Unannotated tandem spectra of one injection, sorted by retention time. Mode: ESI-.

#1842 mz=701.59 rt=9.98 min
283.26 28
312.29 361
313.29 85
456.27 33
476.27 62
496.28 43
516.29 46
517.29 34
641.57 999
642.58 531
643.58 139

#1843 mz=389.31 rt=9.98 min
329.28 628
329.29 999

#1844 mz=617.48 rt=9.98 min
126.90 116
182.50 100
249.26 107
283.27 892
284.27 999
285.27 334
286.27 111
363.19 619
364.19 249
445.90 87
531.37 852
532.38 182
533.37 256
601.45 901
602.46 298
617.48 314

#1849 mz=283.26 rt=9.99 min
265.25 9
283.26 999
283.29 7

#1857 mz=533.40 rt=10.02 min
126.91 54
219.09 25
245.07 26
473.39 999
474.39 468
475.39 121
533.35 50

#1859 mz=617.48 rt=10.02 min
126.91 141
205.65 94
283.26 444
284.26 508
285.27 156
363.19 999
364.19 253
364.20 92
531.37 833
532.21 94
532.38 387
601.45 607
602.45 451
603.45 146
617.48 434

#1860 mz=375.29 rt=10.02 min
299.04 725
358.25 999

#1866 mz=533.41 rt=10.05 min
126.90 33
473.38 999
474.38 322
475.39 43
533.35 45

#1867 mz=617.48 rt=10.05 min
283.27 431
284.27 593
285.27 164
285.28 113
363.19 999
364.19 326
531.37 819
532.37 396
533.37 118
568.36 144
601.45 688
602.45 609
603.45 95
617.48 442

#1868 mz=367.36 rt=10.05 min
366.35 158
367.36 999

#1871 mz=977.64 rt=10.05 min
126.90 202
255.23 98
281.25 87
397.14 111
635.36 149
653.37 102
917.62 999
918.62 404
977.64 120

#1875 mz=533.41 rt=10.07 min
126.91 31
473.38 999
474.39 299
475.38 43
475.39 49

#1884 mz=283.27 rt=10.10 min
148.99 5
221.07 5
283.27 999
283.30 5

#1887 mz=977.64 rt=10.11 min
126.91 85
635.36 152
653.37 118
661.36 97
917.62 999
918.63 494
919.62 101
977.65 105

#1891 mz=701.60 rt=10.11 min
312.29 163
313.29 32
476.28 36
641.57 999
642.57 501
643.57 94

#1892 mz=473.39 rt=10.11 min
219.09 227
457.35 263
473.39 999

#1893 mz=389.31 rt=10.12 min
329.29 999

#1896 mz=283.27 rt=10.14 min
265.27 7
279.24 7
283.26 999
283.64 10

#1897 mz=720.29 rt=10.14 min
126.91 339
284.29 494
285.30 266
312.29 999
313.29 278
318.98 216
328.28 799

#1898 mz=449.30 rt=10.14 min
284.27 80
363.19 999
364.19 483
365.18 112
433.26 753
434.26 337
435.26 134

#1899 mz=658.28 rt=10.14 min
593.31 999

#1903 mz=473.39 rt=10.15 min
473.39 999

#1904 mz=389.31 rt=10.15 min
329.29 999

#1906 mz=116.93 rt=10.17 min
116.93 999

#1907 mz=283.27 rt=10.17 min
186.19 7
221.07 7
265.25 7
283.26 999
283.29 8

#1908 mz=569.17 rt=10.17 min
509.26 999

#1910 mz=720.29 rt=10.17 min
126.91 522
284.30 527
285.30 208
312.29 669
313.30 325
328.29 999
703.54 203
720.40 188

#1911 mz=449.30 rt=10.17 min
283.25 102
363.19 999
364.18 401
365.18 290
433.26 711
434.27 299

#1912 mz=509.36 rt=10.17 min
138.06 812
185.06 874
509.26 999

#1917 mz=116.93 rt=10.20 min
100.93 498
116.93 999

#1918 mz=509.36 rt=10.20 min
126.90 890
363.18 609
364.19 999
509.25 593

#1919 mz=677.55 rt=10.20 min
126.90 999
677.56 634

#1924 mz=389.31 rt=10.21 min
329.29 999
330.29 862

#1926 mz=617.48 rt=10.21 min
126.90 86
283.26 168
284.27 284
285.27 86
363.19 757
364.19 307
365.18 95
531.34 109
531.37 999
532.35 88
532.37 225
601.40 78
601.45 831
602.45 284
617.48 263

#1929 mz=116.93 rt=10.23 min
100.93 491
116.88 102
116.93 999

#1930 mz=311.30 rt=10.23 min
268.42 95
311.30 999

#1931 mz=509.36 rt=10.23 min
126.91 902
363.19 611
509.27 999

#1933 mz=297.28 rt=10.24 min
221.07 733
297.28 999

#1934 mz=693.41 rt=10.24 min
126.90 476
216.84 382
634.59 564
693.41 999

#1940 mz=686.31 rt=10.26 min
168.99 42
312.29 142
313.29 55
357.28 36
456.27 32
496.27 36
641.57 999
642.58 231

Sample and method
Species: Asparagopsis taxiformis
Instrument: Bruker timsTOF
Preparation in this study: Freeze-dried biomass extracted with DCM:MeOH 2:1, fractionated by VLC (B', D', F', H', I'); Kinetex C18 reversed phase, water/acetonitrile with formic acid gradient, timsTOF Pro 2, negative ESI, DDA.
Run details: time: Summer; material: gametophyte thalli; sampling year: 2022; site: Shikmona
Project: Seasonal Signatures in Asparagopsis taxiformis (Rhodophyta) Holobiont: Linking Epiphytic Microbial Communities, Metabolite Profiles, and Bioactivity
